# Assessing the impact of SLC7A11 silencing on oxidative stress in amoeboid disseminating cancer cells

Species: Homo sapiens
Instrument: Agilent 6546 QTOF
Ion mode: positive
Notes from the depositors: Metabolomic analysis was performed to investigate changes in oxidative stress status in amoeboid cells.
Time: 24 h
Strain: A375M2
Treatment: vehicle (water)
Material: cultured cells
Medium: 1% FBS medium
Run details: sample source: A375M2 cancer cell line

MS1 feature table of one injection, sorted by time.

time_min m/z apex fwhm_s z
12.44 1023.331 8.0e3 12 -
12.44 1093.988 7.8e3 6 -
12.44 944.523 7.7e3 11 -
12.44 927.689 7.5e3 8 -
12.44 1003.577 7.5e3 6 -
12.44 954.073 7.3e3 7 -
12.44 1024.572 7.3e3 16 2
12.44 214.926 7.2e3 9 -
12.44 1003.005 6.4e3 7 3
12.44 1013.991 6.1e3 10 -
12.44 1004.991 6.1e3 4 -
12.44 1094.082 6.1e3 10 -
12.44 258.879 5.5e3 7 -
12.46 460.286 1.4e4 4 -
12.46 482.268 1.3e4 4 -
12.46 1003.167 1.2e4 12 -
12.46 375.112 1.0e4 4 -
12.46 1003.257 8.9e3 5 -
12.46 1003.426 8.6e3 6 -
12.46 1005.163 8.0e3 10 -
12.46 861.424 7.4e3 7 -
12.46 953.931 7.0e3 7 -
12.46 925.842 6.8e3 7 -
12.46 1005.246 6.7e3 5 -
12.46 886.140 6.5e3 9 -
12.46 1026.574 6.4e3 8 -
12.46 1096.446 6.0e3 6 -
12.47 926.227 1.0e4 8 -
12.47 1203.496 8.1e3 8 -
12.47 1002.908 7.7e3 10 2
12.47 1094.545 7.7e3 8 -
12.47 1094.368 7.5e3 9 -
12.47 860.139 7.1e3 8 -
12.47 1024.654 7.0e3 6 -
12.47 859.995 6.8e3 6 -
12.47 1026.411 6.5e3 11 -
12.47 1033.583 6.2e3 8 -
12.47 927.612 5.6e3 6 -
12.49 294.182 1.9e4 5 -
12.49 1105.725 8.6e3 7 -
12.49 926.003 8.4e3 8 -
12.49 1013.416 8.1e3 7 3
12.49 1013.588 8.0e3 12 -
12.49 1013.574 7.4e3 6 -
12.49 1043.735 7.0e3 10 -
12.49 935.762 6.9e3 9 -
12.49 946.305 6.8e3 14 -
12.49 1013.330 6.6e3 9 3
12.49 1023.085 6.5e3 15 -
12.49 1203.589 6.3e3 9 -
12.49 947.677 6.0e3 14 -
12.51 190.084 3.4e4 5 -
12.51 372.149 3.4e4 6 -
12.51 350.167 1.2e4 8 -
12.51 322.177 1.1e4 4 -
12.51 1155.608 9.8e3 14 -
12.51 1136.700 8.8e3 16 -
12.51 935.853 8.6e3 9 -
12.51 1042.432 7.9e3 15 -
12.51 1013.497 7.4e3 13 -
12.51 933.208 6.9e3 9 -
12.51 1013.921 6.9e3 6 -
12.51 1026.815 6.7e3 8 -
12.52 1024.732 1.8e4 11 -
12.52 1138.257 1.3e4 12 -
12.52 1460.353 1.2e4 5 -
12.52 1155.697 1.2e4 14 -
12.52 929.306 1.1e4 10 -
12.52 1280.538 1.0e4 20 2
12.52 1141.037 9.4e3 9 -
12.52 1157.920 8.9e3 6 -
12.52 1039.830 8.9e3 15 2
12.52 935.841 8.5e3 10 -
12.52 1024.442 8.2e3 10 2
12.52 1040.145 8.0e3 6 -
12.52 1282.909 7.6e3 7 -
12.52 1485.184 7.5e3 12 -
12.52 1300.414 7.5e3 16 -
12.52 1140.372 7.5e3 12 -
12.52 1140.585 7.4e3 18 -
12.52 947.756 7.2e3 16 -
12.52 1280.918 6.9e3 16 -
12.52 1485.605 6.7e3 9 -
12.52 1042.031 6.7e3 9 2
12.52 1138.922 6.5e3 12 -
12.52 1160.361 6.4e3 13 -
12.52 1023.138 5.8e3 7 -
12.52 1044.628 5.8e3 10 -
12.52 933.301 5.7e3 6 -
12.52 1281.165 5.6e3 10 -
12.52 1028.324 5.5e3 5 -
12.54 1135.817 3.1e4 11 3
12.54 1277.917 3.0e4 12 -
12.54 1022.334 3.0e4 10 2
12.54 1277.792 3.0e4 13 -
12.54 1277.665 2.7e4 12 2
12.54 1135.707 2.6e4 10 3
12.54 929.762 2.0e4 11 -
12.54 929.580 1.9e4 11 -
12.54 929.669 1.8e4 17 -
12.54 1460.187 1.7e4 13 -
12.54 1136.483 1.7e4 13 -
12.54 1024.636 1.6e4 10 -
12.54 1278.414 1.5e4 11 -
12.54 931.669 1.4e4 10 -
12.54 1024.535 1.4e4 12 2
12.54 929.943 1.3e4 10 -
12.54 1460.043 1.2e4 14 -
12.54 1460.615 1.0e4 11 -
12.54 931.575 1.0e4 15 -
12.54 1299.657 9.6e3 13 2
12.54 1302.911 9.6e3 17 -
12.54 1026.736 9.4e3 28 -
12.54 1155.258 9.3e3 18 3
12.54 1485.322 9.2e3 11 -
12.54 931.847 9.1e3 14 -
12.54 1025.134 9.0e3 9 -
12.54 1485.469 8.7e3 19 -
12.54 1159.792 8.5e3 5 -
12.54 945.666 8.4e3 6 -
12.54 1283.287 8.4e3 15 -
12.54 1026.924 8.2e3 8 -
12.54 1158.359 7.5e3 4 -
12.54 852.279 7.4e3 10 -
12.54 1027.130 7.3e3 9 -
12.54 1026.323 7.0e3 15 2
12.54 1140.480 6.9e3 17 3
12.54 1175.033 6.8e3 7 -
12.54 1043.927 6.5e3 12 -
12.54 1304.402 6.4e3 13 2
12.54 1027.040 6.4e3 9 -
12.54 1155.144 6.3e3 7 3
12.54 1305.532 6.2e3 5 -
12.54 945.845 6.2e3 11 -
12.54 1143.373 6.1e3 10 -
12.54 1463.619 5.9e3 5 -
12.56 1022.436 3.4e4 11 -
12.56 1022.536 3.2e4 11 -
12.56 1136.261 3.0e4 10 -
12.56 1022.637 2.7e4 15 -
12.56 1022.235 2.1e4 10 2
12.56 1135.702 2.1e4 11 3
12.56 1460.474 2.0e4 11 -
12.56 1460.330 1.6e4 11 -
12.56 1299.915 1.5e4 13 -
12.56 1138.479 1.4e4 13 -
12.56 1138.700 1.4e4 13 -
12.56 931.755 1.3e4 12 -
12.56 1040.033 1.2e4 11 -
12.56 1024.430 1.2e4 15 2
12.56 1277.414 1.1e4 14 -
12.56 1460.495 1.1e4 8 -
12.56 1158.033 9.7e3 12 -
12.56 1304.778 9.2e3 11 2
12.56 931.487 9.1e3 13 -
12.56 931.396 8.4e3 7 -
12.56 1299.529 8.3e3 18 2
12.56 1040.233 8.3e3 13 -
12.56 1138.146 8.1e3 19 3
12.56 1157.908 8.1e3 10 -
12.56 1280.288 8.0e3 11 2
12.56 1024.329 8.0e3 16 -
12.56 931.856 8.0e3 9 -
12.56 931.937 8.0e3 7 -
12.56 935.695 7.2e3 9 -
12.56 1282.658 6.8e3 6 1
12.56 1138.035 6.7e3 10 3
12.56 1302.534 6.7e3 19 -
12.56 1282.536 6.5e3 11 -
12.56 1023.023 6.3e3 10 -
12.56 1463.341 5.9e3 4 -
12.56 930.127 5.8e3 6 -
12.57 1278.292 2.2e4 9 -
12.57 1024.834 2.1e4 12 -
12.57 243.277 1.9e4 6 -
12.57 1277.541 1.8e4 13 2
12.57 1138.591 1.7e4 13 -
12.57 1022.936 1.5e4 12 -
12.57 929.395 1.2e4 16 -
12.57 1280.660 1.2e4 12 -
12.57 1022.137 1.1e4 13 -
12.57 1040.130 1.1e4 11 -
12.57 1155.803 1.0e4 17 -
12.57 930.034 9.6e3 16 -
12.57 930.045 9.2e3 5 -
12.57 1140.921 9.1e3 11 -
12.57 852.202 9.1e3 8 -
12.57 1280.676 8.8e3 11 -
12.57 1300.290 8.8e3 16 -
12.57 1035.329 8.7e3 12 -
12.57 1042.327 8.6e3 14 -
12.57 1460.203 8.5e3 22 -
12.57 1280.422 8.3e3 8 -
12.57 852.115 7.8e3 10 -
12.57 1141.263 7.2e3 7 -
12.57 1135.481 7.1e3 14 -
12.57 852.365 7.0e3 12 -
12.57 1159.806 7.0e3 15 3
12.57 1026.334 7.0e3 12 2
12.57 1485.039 6.9e3 14 -
12.57 1158.260 6.8e3 6 -
12.57 1043.825 6.7e3 8 2
12.57 1157.799 6.5e3 13 3
12.57 1140.816 6.1e3 18 3
12.57 1160.261 5.8e3 6 -
12.59 929.851 1.6e4 11 -
12.59 929.485 1.4e4 18 -
12.59 1135.593 1.4e4 10 1
12.59 1299.786 1.4e4 12 -
12.59 1293.561 1.0e4 12 -
12.59 1460.764 9.6e3 9 -
12.59 1140.699 9.6e3 11 -
12.59 1149.920 9.0e3 10 -
12.59 1155.365 8.9e3 21 3
12.59 1025.039 8.2e3 18 -
12.59 1280.410 7.9e3 17 -
12.59 1141.025 7.4e3 10 -
12.59 1159.579 7.0e3 6 3
12.59 1039.843 6.8e3 6 -
12.59 1300.404 6.7e3 7 -
12.59 1035.440 6.7e3 15 -
12.59 1282.786 6.5e3 10 -
12.59 941.309 6.2e3 16 -
12.59 1478.342 5.7e3 26 -
12.59 1022.036 5.4e3 6 -
12.61 929.686 1.0e4 18 -
12.61 1138.804 1.0e4 11 -
12.61 1024.749 9.4e3 9 -
12.61 1278.424 9.3e3 20 -
12.61 1023.037 9.0e3 10 -
12.61 1459.901 9.0e3 15 1
12.61 1302.652 7.9e3 13 -
12.61 1304.536 7.5e3 16 -
12.61 1283.158 7.2e3 12 -
12.61 1155.497 6.9e3 10 -
12.61 1463.323 6.6e3 13 -
12.61 1478.327 6.1e3 8 -
12.61 610.802 6.0e3 113 -
12.61 1037.033 5.8e3 5 -
12.62 1149.709 1.6e4 19 -
12.62 1135.951 1.1e4 12 -
12.62 1300.050 8.8e3 9 -
12.62 1293.905 8.1e3 20 -
12.62 1136.576 7.6e3 9 -
12.62 941.220 7.5e3 12 -
12.62 1052.629 7.0e3 15 -
12.62 218.887 6.5e3 28 -
12.62 1478.184 6.3e3 8 -
12.62 1152.045 6.0e3 14 3
12.62 1315.405 5.5e3 5 -
12.64 1293.547 1.5e4 23 -
12.64 1034.839 1.3e4 14 2
12.64 1149.609 1.1e4 6 -
12.64 941.131 1.0e4 14 -
12.64 1293.442 9.3e3 13 -
12.64 1293.291 9.1e3 19 2
12.64 941.035 8.7e3 22 -
12.64 1152.598 7.2e3 22 -
12.64 1463.471 6.5e3 8 -
12.64 1154.921 5.9e3 9 -
12.64 1503.199 5.6e3 8 -
12.66 1293.422 1.8e4 16 -
12.66 1149.821 1.6e4 17 -
12.66 1150.152 1.2e4 24 -
12.66 1035.038 1.2e4 17 -
12.66 1034.939 1.2e4 23 -
12.66 1149.593 1.1e4 14 -
12.66 1150.163 1.0e4 16 -
12.66 431.220 9.2e3 5 -
12.66 1037.339 9.1e3 22 -
12.66 940.947 8.1e3 24 -
12.66 1315.425 7.2e3 12 -
12.66 1037.133 6.9e3 22 -
12.66 1152.154 6.9e3 10 3
12.66 1169.706 6.5e3 9 -
12.66 1150.281 6.2e3 9 -
12.66 1037.043 6.1e3 10 2
12.66 945.307 5.8e3 7 -
12.66 1296.044 5.7e3 7 -
12.67 1293.676 1.5e4 15 -
12.67 1034.640 1.0e4 9 2
12.67 1150.265 1.0e4 19 -
12.67 1150.371 9.5e3 14 -
12.67 1154.594 9.3e3 14 -
12.67 1293.925 8.8e3 20 -
12.67 1034.738 8.3e3 29 2
12.67 1152.251 8.2e3 12 -
12.67 1460.057 8.0e3 23 -
12.67 1169.370 7.9e3 25 -
12.67 1169.598 6.3e3 35 -
12.67 1300.173 6.1e3 18 -
12.67 1171.819 5.9e3 7 -
12.67 1154.485 5.6e3 11 -
12.67 1296.424 5.5e3 25 -
12.69 1150.050 1.2e4 9 -
12.69 940.859 9.2e3 21 -
12.69 1022.747 8.7e3 14 -
12.69 941.045 8.6e3 11 -
12.69 1152.271 8.5e3 23 -
12.69 1034.747 8.4e3 20 -
12.69 1315.291 8.3e3 16 2
12.69 1477.905 8.3e3 15 -
12.69 1315.534 7.9e3 26 -
12.69 1478.047 7.8e3 17 -
12.69 940.761 6.8e3 17 -
12.69 1315.410 6.7e3 15 -
12.69 1278.437 6.7e3 10 -
12.69 1037.440 6.5e3 22 -
12.69 1296.300 6.0e3 7 -
12.69 943.213 5.9e3 5 -
12.69 1150.484 5.9e3 16 -
12.71 1149.932 1.5e4 23 -
12.71 1315.663 9.2e3 17 -
12.71 1152.143 8.8e3 13 -
12.71 1293.808 7.6e3 23 -
12.71 1037.150 7.6e3 15 -
12.71 1037.228 6.6e3 9 -
12.71 1169.257 6.5e3 20 -
12.71 1169.587 6.3e3 12 -
12.71 1478.201 5.9e3 20 -
12.71 942.950 5.6e3 4 -
12.71 943.124 5.5e3 8 -
12.72 1150.041 1.7e4 20 -
12.72 1293.170 1.2e4 12 -
12.72 1293.304 1.2e4 16 -
12.72 1149.831 1.2e4 7 -
12.72 475.246 8.3e3 4 -
12.72 1293.696 6.7e3 12 -
12.72 1152.391 5.7e3 6 -
12.74 1035.242 9.0e3 30 -
12.74 1034.954 7.7e3 7 -
12.74 497.166 7.3e3 4 -
12.74 1035.152 7.3e3 9 -
12.74 1280.666 6.5e3 9 -
12.74 1478.481 6.5e3 18 -
12.74 1163.700 5.8e3 16 -
12.74 437.231 5.5e3 34 -
12.76 343.123 2.0e4 5 -
12.76 430.154 1.6e4 6 -
12.76 1035.039 9.7e3 17 -
12.77 1296.164 6.0e3 13 -
12.77 1150.382 5.7e3 19 -
12.77 325.113 5.4e3 8 -
12.79 443.185 1.4e4 5 -
12.79 1022.643 9.3e3 10 -
12.79 1135.708 8.2e3 20 -
12.79 1296.286 6.4e3 18 -
12.79 1155.707 6.0e3 7 -
12.79 1152.476 5.5e3 13 -
12.81 1277.671 7.7e3 20 -
12.81 1278.049 7.7e3 8 -
12.81 1163.713 6.6e3 10 -
12.81 1152.256 6.4e3 18 -
12.81 519.273 6.1e3 4 -
12.82 1293.177 7.6e3 20 -
12.82 1293.559 7.4e3 20 -
12.82 1022.339 7.1e3 25 -
12.82 1136.383 7.0e3 17 -
12.82 588.822 6.4e3 44 -
12.82 941.220 5.6e3 17 -
12.84 1136.270 7.4e3 6 -
12.84 1169.478 6.1e3 26 -
12.86 1278.023 5.8e3 13 -
12.86 1150.496 5.8e3 17 -
12.87 306.178 1.1e4 5 -
12.87 1150.061 7.3e3 20 -
12.89 328.160 1.2e4 5 -
12.89 1149.943 1.0e4 22 -
12.89 1035.050 9.7e3 20 -
12.89 1149.722 7.3e3 9 -
12.89 1150.276 6.7e3 8 -
12.91 1138.480 5.7e3 12 -
12.91 1293.157 5.6e3 4 2
12.92 385.143 2.5e4 6 -
12.92 296.157 9.3e3 4 -
12.92 318.139 6.0e3 4 -
12.92 283.113 5.5e3 6 -
12.92 1309.180 5.4e3 19 -
12.96 1136.266 8.2e3 12 -
12.97 1136.043 8.9e3 14 -
12.99 581.168 8.2e3 6 -
12.99 588.818 5.5e3 28 -
13.01 1149.820 7.3e3 6 -
13.01 1135.818 7.0e3 20 -
13.01 1149.715 6.0e3 14 3
13.04 218.888 7.7e3 24 -
13.11 126.127 5.8e3 124 -
13.14 523.174 5.6e3 7 -
13.17 147.079 1.1e4 4 -
13.26 389.247 2.6e4 15 1
13.26 313.195 9.9e3 6 -
13.26 346.255 9.1e3 5 -
13.26 632.782 5.4e3 56 -
13.29 413.173 9.0e3 10 -
13.32 301.113 6.3e3 4 -
13.32 320.850 5.7e3 172 -
13.34 353.348 5.6e3 17 -
13.37 372.149 6.7e3 7 -
13.37 180.061 5.5e3 108 -
13.39 313.087 6.4e3 5 -
